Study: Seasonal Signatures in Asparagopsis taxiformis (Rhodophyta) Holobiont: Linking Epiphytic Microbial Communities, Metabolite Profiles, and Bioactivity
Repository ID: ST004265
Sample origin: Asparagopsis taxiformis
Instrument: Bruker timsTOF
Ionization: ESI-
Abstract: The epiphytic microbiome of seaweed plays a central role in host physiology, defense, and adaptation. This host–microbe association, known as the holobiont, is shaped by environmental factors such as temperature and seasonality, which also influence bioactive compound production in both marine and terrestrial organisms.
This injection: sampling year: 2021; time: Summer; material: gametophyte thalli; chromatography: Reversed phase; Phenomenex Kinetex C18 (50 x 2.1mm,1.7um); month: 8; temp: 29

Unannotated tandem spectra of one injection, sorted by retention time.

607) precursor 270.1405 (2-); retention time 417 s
188.9387 116
201.5158 45
270.1410 999
271.6432 57
443.3178 160

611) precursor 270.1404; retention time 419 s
269.8156 768
270.1382 999

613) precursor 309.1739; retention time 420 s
180.0771 114
183.0135 161
184.0183 147
309.1741 999

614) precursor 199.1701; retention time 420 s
199.1698 999

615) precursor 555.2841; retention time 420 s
225.0070 140
475.3467 110
555.2814 999

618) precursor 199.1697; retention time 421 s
199.1643 999
199.1777 336

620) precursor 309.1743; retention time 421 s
183.0133 237
188.9410 315
277.1497 216
309.1769 999

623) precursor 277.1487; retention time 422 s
277.1498 999

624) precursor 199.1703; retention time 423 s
199.1709 999

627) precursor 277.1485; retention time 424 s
277.1504 999

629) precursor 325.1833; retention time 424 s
325.1843 999

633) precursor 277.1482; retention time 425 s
277.1482 999

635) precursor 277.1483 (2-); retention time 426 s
217.1146 21
218.1124 21
255.1169 17
277.1487 999
278.6512 57
457.3354 137
458.3389 58
459.3305 18
504.0899 17

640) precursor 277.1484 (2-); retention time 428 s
217.1115 14
272.6286 17
277.1488 999
278.6517 77
452.9857 32
457.3346 136
458.3364 34
460.3282 15
480.9021 17

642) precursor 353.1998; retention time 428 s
353.2029 999

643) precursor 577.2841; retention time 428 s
126.9053 291
299.0439 999
300.0483 137
457.3252 176
577.2855 647

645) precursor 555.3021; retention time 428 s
126.9056 221
225.0047 198
475.3467 999
476.3507 300

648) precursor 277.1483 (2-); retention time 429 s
239.2029 44
277.1481 999
457.3347 139
458.3445 32

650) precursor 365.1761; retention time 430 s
305.1971 999
306.1983 868
325.1830 535

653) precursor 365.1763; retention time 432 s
126.9036 294
305.1980 999
325.1854 621

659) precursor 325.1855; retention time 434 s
183.0131 47
325.1845 999

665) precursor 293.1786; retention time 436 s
221.1556 480
293.1788 999

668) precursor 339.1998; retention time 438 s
339.1996 999

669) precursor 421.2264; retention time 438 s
126.9064 655
339.2007 999

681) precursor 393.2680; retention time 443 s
247.2431 186
311.1679 174
393.2689 999

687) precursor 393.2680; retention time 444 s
278.8785 137
376.2484 140
393.2684 999

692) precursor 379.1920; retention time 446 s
228.8664 999

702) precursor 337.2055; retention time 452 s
337.2051 999

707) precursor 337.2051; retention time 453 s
337.2056 999

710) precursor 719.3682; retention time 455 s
126.9051 508
719.3665 999

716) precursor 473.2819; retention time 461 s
126.9061 130
407.0045 114
473.2838 999

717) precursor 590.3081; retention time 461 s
152.9943 658
153.9991 245
307.2650 999
308.2681 541
590.3097 993

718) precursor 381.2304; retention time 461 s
319.9108 156
381.2298 999

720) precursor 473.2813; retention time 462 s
126.9043 144
473.2831 999

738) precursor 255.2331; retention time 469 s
255.2331 999

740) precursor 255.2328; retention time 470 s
154.9490 70
255.2332 999

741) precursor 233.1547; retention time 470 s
233.1557 999

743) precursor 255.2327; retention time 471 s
255.2326 999

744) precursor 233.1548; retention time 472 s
217.8966 81
233.1543 999

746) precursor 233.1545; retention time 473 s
233.1554 999

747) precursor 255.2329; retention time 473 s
255.2323 999

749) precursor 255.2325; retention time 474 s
255.2330 999

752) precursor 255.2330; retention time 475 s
211.1544 66
223.0644 93
255.2332 999

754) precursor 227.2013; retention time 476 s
122.9679 74
227.2010 999

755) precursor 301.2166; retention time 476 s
255.2337 999
301.2155 477

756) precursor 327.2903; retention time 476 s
268.2385 247
327.2906 999

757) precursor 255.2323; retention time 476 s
101.3716 51
255.2327 999

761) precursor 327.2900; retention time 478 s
327.2899 999

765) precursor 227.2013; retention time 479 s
227.2005 999

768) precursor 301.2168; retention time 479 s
255.2309 999
301.2163 715

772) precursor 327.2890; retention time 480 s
228.2060 999
311.2767 786

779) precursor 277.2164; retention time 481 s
277.2124 999
277.2194 730

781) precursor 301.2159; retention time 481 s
255.2316 999

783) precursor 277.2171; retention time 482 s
277.2198 999

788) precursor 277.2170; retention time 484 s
277.2144 999

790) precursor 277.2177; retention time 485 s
277.2191 999

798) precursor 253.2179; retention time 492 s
253.2168 999

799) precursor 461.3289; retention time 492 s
461.3287 999

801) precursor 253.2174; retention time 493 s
253.2186 999

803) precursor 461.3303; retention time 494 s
461.3305 999

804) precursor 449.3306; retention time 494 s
255.2331 88
363.1837 93
449.3292 999

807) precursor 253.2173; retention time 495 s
182.1327 62
253.2178 999

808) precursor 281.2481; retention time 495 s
121.8105 126
281.2478 999

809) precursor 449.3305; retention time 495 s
363.1848 280
449.3318 999

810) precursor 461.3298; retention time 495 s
461.3282 999

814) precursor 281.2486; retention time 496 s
281.2487 999

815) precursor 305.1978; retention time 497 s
219.0866 999
220.0868 367
289.1656 693
305.2017 525

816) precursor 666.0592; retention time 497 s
161.0806 240
666.0613 999

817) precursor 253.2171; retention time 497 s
206.1606 69
253.2179 999

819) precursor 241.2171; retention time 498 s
241.2187 999

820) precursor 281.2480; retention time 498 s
281.2470 999

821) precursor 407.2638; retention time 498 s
152.9668 146
389.2544 999
390.2560 304
405.2755 123
407.2625 554

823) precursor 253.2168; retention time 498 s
213.2437 77
253.2172 999

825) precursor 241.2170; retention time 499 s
223.0595 117
241.2180 999

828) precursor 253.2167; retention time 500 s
253.2163 999

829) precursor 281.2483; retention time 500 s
281.2326 161
281.2489 999

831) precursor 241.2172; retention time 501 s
222.0669 73
241.2172 999

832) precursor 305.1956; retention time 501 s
163.0829 135
219.0879 999
289.1661 654
305.1956 488

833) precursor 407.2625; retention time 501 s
363.2893 81
389.2549 999
390.2574 206
391.2512 70
405.2726 88
407.2615 283

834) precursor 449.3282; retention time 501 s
363.1841 78
404.9342 96
433.2584 90
449.3299 999

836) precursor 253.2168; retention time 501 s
235.2071 65
253.2159 999

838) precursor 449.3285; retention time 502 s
363.1863 83
433.2624 76
449.3305 999

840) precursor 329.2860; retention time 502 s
311.2774 120
313.2555 179
329.2879 999

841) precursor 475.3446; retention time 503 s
431.3551 149
473.3845 395
475.3447 999

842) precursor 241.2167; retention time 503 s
241.2169 999

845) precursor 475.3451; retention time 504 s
126.9057 182
473.3786 351
475.3442 999

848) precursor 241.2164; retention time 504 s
241.2173 999

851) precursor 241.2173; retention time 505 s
223.0642 63
241.2175 999

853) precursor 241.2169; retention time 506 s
112.9858 36
241.2173 999

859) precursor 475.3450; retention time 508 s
473.3880 106
475.3448 999

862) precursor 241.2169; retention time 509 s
222.0681 28
241.2178 999
